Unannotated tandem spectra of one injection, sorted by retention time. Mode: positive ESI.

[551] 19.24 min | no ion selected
{"mz": [611.9000, 635.1000, 640.5000, 643.9000, 652.1000, 657.4000, 669.9000, 670.4000, 670.9000, 671.8000, 686.8000, 689.9000, 746.8000, 773.2000, 777.0000, 790.9000, 817.1000, 824.7000, 826.3000, 847.6000], "I": [89, 65, 92, 71, 71, 97, 75, 78, 75, 100, 59, 86, 66, 69, 69, 81, 59, 59, 59, 71]}

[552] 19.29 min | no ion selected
{"mz": [605.9000, 609.5000, 624.3000, 629.9000, 638.9000, 642.7000, 650.2000, 652.2000, 657.8000, 668.5000, 671.2000, 686.2000, 698.9000, 712.8000, 771.5000, 786.1000, 795.3000, 837.7000, 846.9000, 847.4000], "I": [62, 61, 68, 61, 67, 71, 61, 61, 61, 100, 87, 80, 91, 89, 61, 61, 61, 93, 94, 74]}

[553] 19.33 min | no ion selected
{"mz": [604.6000, 611.6000, 621.3000, 637.9000, 639.3000, 640.9000, 642.8000, 656.3000, 661.2000, 670.3000, 676.0000, 688.0000, 699.0000, 716.0000, 723.7000, 741.9000, 749.5000, 753.1000, 764.3000, 776.7000], "I": [64, 97, 83, 86, 71, 92, 98, 98, 77, 87, 80, 64, 100, 64, 64, 64, 64, 64, 64, 93]}

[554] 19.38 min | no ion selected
{"mz": [618.7000, 639.2000, 640.0000, 642.2000, 674.6000, 685.7000, 697.7000, 718.4000, 722.9000, 724.0000, 737.1000, 739.4000, 757.0000, 779.8000, 783.4000, 791.0000, 794.6000, 826.3000, 846.0000, 847.1000], "I": [49, 62, 68, 75, 100, 50, 57, 50, 65, 49, 49, 64, 55, 50, 49, 49, 50, 76, 60, 49]}

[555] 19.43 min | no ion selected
{"mz": [606.2000, 607.5000, 619.1000, 624.8000, 636.4000, 640.9000, 657.0000, 659.0000, 663.3000, 680.0000, 707.9000, 710.5000, 713.4000, 741.4000, 746.9000, 752.5000, 765.8000, 815.8000, 825.0000, 830.6000], "I": [100, 61, 69, 62, 64, 84, 95, 89, 61, 61, 61, 61, 61, 61, 61, 61, 92, 61, 61, 61]}

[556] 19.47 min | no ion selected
{"mz": [610.7000, 619.3000, 624.1000, 630.5000, 639.5000, 642.1000, 669.0000, 669.6000, 675.1000, 677.8000, 682.9000, 698.3000, 699.4000, 723.8000, 732.6000, 771.9000, 781.9000, 786.6000, 847.9000, 849.8000], "I": [60, 64, 76, 60, 91, 95, 92, 91, 60, 100, 80, 99, 60, 60, 69, 60, 72, 60, 60, 97]}

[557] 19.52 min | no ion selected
{"mz": [603.2000, 625.5000, 664.5000, 667.4000, 670.1000, 672.1000, 677.2000, 681.8000, 707.5000, 709.7000, 737.0000, 748.2000, 771.9000, 776.2000, 781.6000, 809.5000, 815.1000, 816.7000, 824.2000, 846.6000], "I": [61, 61, 61, 100, 61, 61, 79, 61, 81, 95, 61, 61, 84, 68, 61, 61, 61, 77, 61, 92]}

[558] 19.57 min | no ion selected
{"mz": [619.0000, 622.4000, 624.4000, 628.0000, 633.6000, 650.2000, 669.0000, 670.3000, 700.1000, 702.5000, 706.1000, 709.7000, 726.1000, 771.4000, 778.5000, 821.2000, 821.8000, 840.0000, 843.6000, 846.8000], "I": [61, 61, 61, 83, 61, 61, 61, 64, 88, 61, 61, 61, 100, 61, 61, 61, 61, 61, 61, 62]}

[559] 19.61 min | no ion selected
{"mz": [604.1000, 606.3000, 643.2000, 653.0000, 677.9000, 678.8000, 680.9000, 688.0000, 740.1000, 742.1000, 745.7000, 747.7000, 756.8000, 785.9000, 789.0000, 812.6000, 814.6000, 818.2000, 823.7000, 846.7000], "I": [58, 54, 100, 75, 57, 54, 54, 54, 54, 54, 54, 54, 54, 60, 65, 54, 54, 54, 54, 83]}

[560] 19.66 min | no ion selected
{"mz": [606.9000, 612.1000, 616.1000, 623.6000, 625.4000, 636.8000, 642.8000, 649.5000, 657.0000, 668.2000, 679.4000, 683.0000, 693.1000, 698.2000, 711.3000, 718.4000, 779.8000, 785.3000, 790.9000, 846.7000], "I": [57, 80, 100, 57, 86, 57, 75, 57, 57, 57, 57, 57, 57, 62, 57, 57, 57, 57, 57, 57]}

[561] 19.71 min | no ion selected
{"mz": [604.5000, 627.1000, 640.5000, 644.8000, 664.6000, 670.5000, 682.7000, 688.8000, 689.7000, 690.7000, 709.8000, 752.5000, 763.6000, 772.2000, 773.2000, 793.0000, 812.1000, 830.5000, 836.1000, 842.7000], "I": [99, 69, 77, 77, 98, 100, 68, 89, 77, 61, 59, 59, 59, 88, 60, 70, 91, 59, 58, 77]}

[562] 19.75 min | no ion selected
{"mz": [607.0000, 647.1000, 651.6000, 661.4000, 665.4000, 667.0000, 671.7000, 678.0000, 682.6000, 688.9000, 689.9000, 695.1000, 700.2000, 718.1000, 728.9000, 733.2000, 734.8000, 776.7000, 812.5000, 814.4000], "I": [59, 54, 55, 54, 58, 69, 69, 61, 78, 100, 63, 60, 65, 58, 60, 57, 46, 60, 58, 46]}

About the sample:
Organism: Homo sapiens
Preparation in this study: Folch lipid extraction of cell pellets with EquiSPLASH and ceramide internal standards; LC-MS/MS on Agilent 6490 QQQ with precursor and neutral loss scans (MS+, MS-, NL87, NL141, P184, P241-P369, P264).
Method: P241-P369 scan
Material: mammary epithelial stem-like cells
Strain: hMEC FL2
Project: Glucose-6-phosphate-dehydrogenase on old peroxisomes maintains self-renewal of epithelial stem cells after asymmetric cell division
